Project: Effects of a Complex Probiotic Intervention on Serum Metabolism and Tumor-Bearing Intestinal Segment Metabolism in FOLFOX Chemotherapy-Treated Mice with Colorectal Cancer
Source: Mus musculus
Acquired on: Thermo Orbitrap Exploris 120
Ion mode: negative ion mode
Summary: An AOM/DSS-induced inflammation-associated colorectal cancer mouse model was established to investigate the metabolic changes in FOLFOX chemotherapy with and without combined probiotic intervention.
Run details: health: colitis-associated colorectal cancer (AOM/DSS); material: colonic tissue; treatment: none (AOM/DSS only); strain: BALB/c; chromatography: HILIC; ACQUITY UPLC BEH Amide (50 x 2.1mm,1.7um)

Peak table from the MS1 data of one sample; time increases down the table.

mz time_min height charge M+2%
307.993 4.30 1.0e5 - -
436.986 4.30 8.9e4 - -
262.962 4.30 8.6e4 - -
158.993 4.31 1.1e6 - -
322.043 4.31 3.7e5 1 -
115.003 4.31 3.3e5 - -
252.942 4.31 1.9e5 - -
176.957 4.31 1.7e5 - -
274.923 4.31 1.2e5 - -
258.959 4.31 1.2e5 - -
274.933 4.31 1.1e5 - -
448.003 4.31 8.2e4 - -
223.019 4.33 1.7e5 - -
289.032 4.34 3.7e5 - -
154.947 4.34 2.1e5 - -
202.119 4.34 1.9e5 - -
219.977 4.34 1.2e5 - -
202.026 4.35 1.6e5 - -
381.007 4.35 1.2e5 - -
362.049 4.36 5.4e5 1 -
289.114 4.36 8.7e4 - -
217.002 4.38 9.9e5 - -
172.957 4.38 2.9e5 - -
191.037 4.38 1.8e5 - -
170.991 4.39 1.3e5 - -
213.001 4.39 1.1e5 - -
275.996 4.39 1.1e5 - -
640.139 4.39 1.0e5 - -
125.899 4.39 9.6e4 - -
610.111 4.39 9.5e4 - -
339.926 4.39 8.4e4 - -
336.043 4.40 1.4e5 - -
206.967 4.40 9.7e4 - -
299.005 4.41 1.8e5 - -
273.009 4.41 1.8e5 1 -
168.998 4.41 1.4e5 - -
302.996 4.41 1.4e5 - -
425.079 4.43 6.9e5 1 9
371.973 4.43 6.5e5 - -
519.050 4.43 2.1e5 - -
314.975 4.43 1.5e5 - -
447.061 4.43 1.3e5 - -
281.003 4.43 1.3e5 - -
451.047 4.43 1.1e5 - -
337.039 4.44 6.1e5 - -
356.999 4.44 3.7e5 1 -
378.981 4.44 3.0e5 - -
415.017 4.44 2.3e5 - -
258.037 4.44 1.9e5 - -
349.017 4.44 1.9e5 - -
364.968 4.44 1.6e5 - -
310.967 4.44 1.6e5 - -
322.970 4.44 1.4e5 - -
473.031 4.44 8.3e4 - -
391.031 4.45 6.9e5 1 -
273.001 4.45 2.1e5 - -
394.955 4.45 1.0e5 - -
662.155 4.45 9.4e4 - -
498.938 4.45 8.5e4 - -
390.034 4.46 1.6e5 - -
332.959 4.46 9.7e4 - -
282.957 4.47 1.3e5 - -
191.033 4.49 3.4e5 - -
422.022 4.49 8.0e4 - -
256.969 4.50 4.4e5 - -
212.980 4.50 3.5e5 - -
112.012 4.50 1.9e5 - -
224.989 4.50 1.6e5 - -
303.012 4.50 1.3e5 - -
194.027 4.50 1.1e5 - -
259.960 4.50 9.3e4 - -
304.017 4.50 8.4e4 - -
308.977 4.51 8.6e5 - -
222.014 4.51 3.8e5 - -
310.977 4.51 2.0e5 - -
275.943 4.51 1.9e5 - -
387.116 4.51 1.9e5 - -
341.972 4.51 1.6e5 - -
400.989 4.51 1.4e5 - -
281.030 4.51 1.2e5 - -
258.985 4.51 1.0e5 - -
476.958 4.51 1.0e5 - -
251.988 4.51 9.9e4 - -
523.055 4.51 9.4e4 - -
416.964 4.51 8.8e4 - -
136.964 4.51 8.1e4 - -
259.969 4.52 6.5e5 - -
306.961 4.52 2.3e5 - -
291.035 4.52 2.2e5 - -
347.001 4.52 1.8e5 - -
379.929 4.52 1.8e5 1 -
145.014 4.52 1.1e5 - -
217.989 4.52 9.6e4 - -
166.022 4.52 8.7e4 - -
237.988 4.54 7.5e5 - -
357.947 4.54 4.4e5 - -
505.986 4.54 1.3e5 - -
395.903 4.54 1.2e5 - -
373.921 4.54 1.2e5 - -
477.906 4.54 1.1e5 - -
190.994 4.54 1.1e5 - -
254.899 4.54 1.0e5 - -
328.905 4.54 9.9e4 - -
297.954 4.54 9.2e4 - -
498.965 4.54 8.7e4 - -
575.882 4.54 8.6e4 - -
455.925 4.55 1.6e5 - -
493.879 4.55 8.5e4 - -
165.019 4.56 8.3e5 - -
554.121 4.56 4.7e5 1 -
462.065 4.56 3.5e5 - -
400.027 4.56 2.9e5 - -
667.062 4.56 2.4e5 1 50
747.073 4.56 2.0e5 - -
191.040 4.56 1.6e5 - -
230.529 4.56 1.4e5 - -
191.050 4.56 9.9e4 - -
851.058 4.56 8.6e4 - -
305.067 4.57 9.0e5 2 -
709.119 4.57 8.8e5 1 11
633.125 4.57 5.7e5 1 -
731.101 4.57 3.9e5 1 -
649.098 4.57 2.2e5 1 -
829.076 4.57 1.7e5 - -
807.096 4.57 1.4e5 - -
753.081 4.57 1.0e5 - -
147.029 4.58 2.1e5 - -
208.946 4.58 1.5e5 - -
191.010 4.59 6.0e5 - -
191.001 4.59 1.6e5 - -
191.044 4.59 9.5e4 - -
275.016 4.59 8.4e4 - -
184.985 4.60 7.2e5 - -
88.991 4.60 1.1e5 - -
519.030 4.60 9.6e4 - -
118.050 4.60 8.9e4 - -
191.087 4.61 1.2e5 - -
191.028 4.63 8.7e5 - -
377.011 4.63 1.5e5 - -
392.071 4.63 8.6e4 - -
280.034 4.64 8.9e5 1 -
378.012 4.64 4.3e5 - -
595.947 4.64 2.4e5 - -
87.008 4.64 2.2e5 - -
362.037 4.64 1.5e5 - -
513.944 4.64 1.3e5 - -
519.953 4.64 1.2e5 - -
561.077 4.64 1.2e5 - -
463.100 4.64 8.1e4 - -
168.042 4.65 6.8e5 - -
399.993 4.65 3.3e5 - -
415.967 4.65 1.1e5 - -
481.997 4.65 8.9e4 - -
535.926 4.65 8.2e4 - -
475.988 4.66 5.6e5 - -
497.971 4.66 3.7e5 - -
573.964 4.66 2.4e5 - -
190.997 4.66 1.2e5 - -
617.928 4.66 1.0e5 - -
282.952 4.66 9.8e4 - -
98.973 4.66 8.7e4 - -
715.904 4.66 8.3e4 - -
408.955 4.66 8.1e4 - -
292.922 4.67 7.4e5 - -
314.893 4.67 1.8e5 - -
217.015 4.67 1.6e5 - -
693.922 4.67 1.4e5 - -
252.941 4.67 1.1e5 - -
510.858 4.67 1.1e5 - -
611.919 4.67 9.5e4 - -
96.965 4.67 8.4e4 - -
178.959 4.68 1.2e5 - -
360.969 4.68 1.1e5 - -
288.986 4.69 2.2e5 - -
412.868 4.69 1.3e5 - -
526.830 4.69 1.0e5 - -
216.928 4.70 1.2e6 - -
314.904 4.70 1.1e6 - -
312.941 4.70 3.9e5 - -
428.856 4.70 2.5e5 - -
532.841 4.70 2.2e5 - -
458.947 4.70 1.3e5 - -
646.788 4.70 9.8e4 - -
414.845 4.70 9.3e4 - -
194.937 4.71 7.0e5 - -
412.882 4.71 6.0e5 - -
198.917 4.71 4.7e5 - -
330.879 4.71 3.7e5 - -
232.902 4.71 3.7e5 - -
434.865 4.71 3.6e5 - -
158.925 4.71 2.2e5 - -
296.980 4.71 2.0e5 - -
238.910 4.71 1.3e5 - -
184.954 4.71 1.2e5 - -
630.816 4.71 1.1e5 - -
334.878 4.73 5.1e5 - -
450.838 4.73 2.8e5 - -
330.951 4.73 2.4e5 - -
548.815 4.73 2.0e5 - -
534.803 4.73 1.6e5 - -
512.821 4.73 1.5e5 - -
276.937 4.73 1.4e5 - -
668.770 4.73 1.0e5 - -
554.820 4.73 1.0e5 - -
458.851 4.73 9.0e4 - -
236.902 4.74 7.9e5 - -
336.886 4.74 5.3e5 - -
243.894 4.74 1.3e5 - -
98.955 4.74 1.2e5 - -
292.913 4.74 1.1e5 - -
296.893 4.74 9.5e4 - -
178.972 4.75 7.5e5 - -
345.925 4.75 5.8e5 1 -
171.910 4.75 5.1e5 - -
356.860 4.75 2.5e5 - -
209.029 4.75 2.1e5 - -
454.837 4.75 1.9e5 - -
271.938 4.75 1.1e5 - -
394.845 4.75 1.0e5 - -
228.920 4.76 1.2e6 - -
352.860 4.76 3.5e5 - -
174.937 4.76 3.1e5 - -
197.894 4.76 1.7e5 - -
570.795 4.76 1.2e5 - -
291.082 4.77 2.7e5 - -
156.936 4.77 2.3e5 - -
178.884 4.77 1.0e5 - -
539.947 4.78 1.7e5 - -
318.876 4.78 9.8e4 - -
155.001 4.81 6.4e5 - -
314.879 4.81 4.1e5 - -
341.998 4.81 2.8e5 - -
165.040 4.81 1.4e5 - -
463.952 4.81 1.1e5 - -
296.869 4.81 9.4e4 - -
173.104 4.82 3.1e5 - -
269.942 4.82 2.4e5 - -
561.929 4.82 1.5e5 - -
432.936 4.83 1.4e5 - -
391.039 4.83 8.1e4 - -
293.062 4.84 9.4e4 - -
492.793 4.88 9.8e4 - -
456.846 4.89 1.6e5 - -
280.908 4.89 1.6e5 - -
238.980 4.89 1.1e5 - -
131.034 4.89 1.0e5 - -
348.915 4.90 3.2e5 1 -
366.995 4.90 1.3e5 - -
476.820 4.90 1.0e5 - -
414.020 4.90 8.9e4 - -
347.919 4.90 8.1e4 - -
194.900 4.92 1.2e5 - -
372.834 4.92 1.0e5 - -
336.875 4.92 9.5e4 - -
72.993 4.92 8.8e4 - -
118.998 4.93 4.0e5 - -
472.820 4.93 1.6e5 - -
386.007 4.93 8.8e4 - -
116.982 4.94 2.4e5 - -
145.098 4.94 1.4e5 - -
296.988 4.95 1.0e5 - -
288.887 4.95 8.4e4 - -
103.040 4.95 8.3e4 - -
274.871 4.97 4.4e5 - -
290.945 5.00 3.5e5 - -
352.848 5.00 2.0e5 - -
449.950 5.00 1.7e5 - -
177.003 5.00 1.5e5 - -
316.888 5.00 8.9e4 - -
373.970 5.01 6.5e5 - -
246.949 5.01 3.5e5 - -
415.016 5.01 2.6e5 - -
314.857 5.01 1.9e5 - -
396.854 5.01 1.7e5 - -
252.914 5.01 1.6e5 - -
181.014 5.01 9.2e4 - -
378.962 5.01 9.0e4 - -
385.005 5.03 4.8e5 - -
310.854 5.03 3.6e5 - -
374.844 5.03 1.6e5 - -
260.962 5.03 1.6e5 - -
88.991 5.03 1.4e5 - -
149.009 5.04 9.4e4 - -
313.003 5.05 3.2e5 - -
358.868 5.05 1.1e5 - -
276.894 5.07 2.8e5 - -
312.006 5.07 9.3e4 - -
384.009 5.09 1.3e5 - -
121.029 5.10 1.3e5 - -
274.988 5.11 1.6e5 - -
371.973 5.12 1.0e6 - -
309.855 5.12 3.3e5 - -
306.856 5.12 3.2e5 - -
374.966 5.12 2.7e5 - -
240.870 5.12 1.9e5 - -
292.868 5.12 1.1e5 - -
242.872 5.12 8.1e4 - -
450.946 5.14 7.5e5 1 12
312.854 5.14 4.9e5 - -
390.980 5.14 1.8e5 - -
412.827 5.14 1.4e5 - -
284.918 5.14 1.4e5 - -
528.924 5.14 1.3e5 - -
175.946 5.14 1.1e5 - -
294.879 5.14 9.3e4 - -
312.890 5.15 5.0e5 1 -
311.855 5.15 2.2e5 - -
260.975 5.15 1.9e5 - -
270.925 5.15 1.6e5 - -
270.888 5.15 1.5e5 - -
235.912 5.15 1.3e5 - -
253.923 5.15 1.0e5 - -
428.835 5.15 9.1e4 - -
234.913 5.16 1.2e6 - -
262.952 5.16 1.1e6 - -
252.923 5.16 9.6e5 - -
340.930 5.16 7.2e5 1 11
289.948 5.16 5.7e5 - -
350.859 5.16 5.3e5 1 -
298.930 5.16 3.9e5 - -
330.901 5.16 3.5e5 1 -
192.911 5.16 3.5e5 - -
365.929 5.16 3.5e5 - -
196.903 5.16 3.0e5 - -
274.879 5.16 2.4e5 - -
308.854 5.16 1.9e5 - -
388.831 5.16 1.8e5 - -
348.900 5.16 1.7e5 - -
176.895 5.16 1.5e5 - -
294.905 5.16 1.4e5 - -
334.895 5.16 9.4e4 - -
390.867 5.16 8.9e4 - -
426.892 5.16 8.9e4 - -
256.949 5.16 8.5e4 - -
380.867 5.16 8.4e4 - -
264.950 5.16 8.3e4 - -
195.905 5.17 1.1e6 1 -
82.954 5.17 6.3e5 - -
273.882 5.17 5.7e5 - -
166.983 5.17 5.7e5 - -
181.947 5.17 3.2e5 - -
390.831 5.17 2.6e5 1 38
84.951 5.17 2.1e5 - -
387.832 5.17 1.7e5 - -
301.905 5.17 1.6e5 - -
238.869 5.17 1.4e5 - -
386.831 5.17 9.8e4 - -
236.910 5.17 8.7e4 - -
444.903 5.19 3.5e5 1 -
254.883 5.19 1.8e5 - -
260.909 5.19 1.5e5 - -
384.833 5.19 1.4e5 - -
234.871 5.19 1.2e5 - -
154.062 5.19 1.2e5 - -
237.870 5.19 1.2e5 - -
389.832 5.19 1.2e5 - -
263.951 5.19 1.1e5 - -
197.920 5.19 1.1e5 - -
297.152 5.19 9.4e4 - -
480.827 5.19 8.0e4 - -
200.943 5.20 2.1e5 - -
499.148 5.20 1.5e5 1 -
256.918 5.20 1.2e5 - -
354.871 5.20 9.4e4 - -
259.923 5.20 9.4e4 - -
396.908 5.20 9.2e4 - -
443.906 5.20 8.8e4 - -
348.934 5.20 8.5e4 - -
522.880 5.20 8.4e4 - -
485.132 5.20 8.1e4 - -
173.965 5.21 2.0e5 - -
380.934 5.21 1.3e5 - -
227.004 5.22 2.5e5 - -
282.957 5.22 2.2e5 - -
174.954 5.24 9.9e4 - -
154.947 5.25 9.3e5 - -
232.924 5.25 3.7e5 - -
236.952 5.25 3.1e5 - -
232.978 5.25 2.2e5 - -
335.901 5.25 1.1e5 - -
292.891 5.25 8.1e4 - -
336.897 5.26 4.0e5 1 21
247.989 5.26 3.1e5 - -
208.934 5.26 1.5e5 - -
237.950 5.26 1.4e5 - -
196.994 5.28 1.9e5 - -
254.959 5.28 1.5e5 - -
173.957 5.28 1.4e5 - -
155.946 5.29 9.6e4 - -
313.930 5.30 6.6e5 - -
258.921 5.30 1.9e5 - -
283.028 5.30 1.6e5 - -
142.020 5.30 1.4e5 - -
278.000 5.33 1.5e5 - -
315.926 5.33 8.5e4 - -
314.928 5.34 2.0e5 - -
223.019 5.35 1.8e5 - -
305.022 5.35 1.2e5 - -
114.936 5.35 9.6e4 - -
418.901 5.39 1.9e5 1 -
278.928 5.39 1.6e5 - -
516.877 5.39 8.1e4 1 -
300.967 5.41 1.0e5 - -
434.874 5.42 8.6e4 - -
356.897 5.45 1.0e5 - -
380.903 5.45 8.5e4 - -
276.931 5.47 5.9e5 - -
360.932 5.47 9.9e4 - -
277.930 5.49 1.0e5 - -
344.957 5.50 1.1e5 - -
275.934 5.58 1.6e5 - -
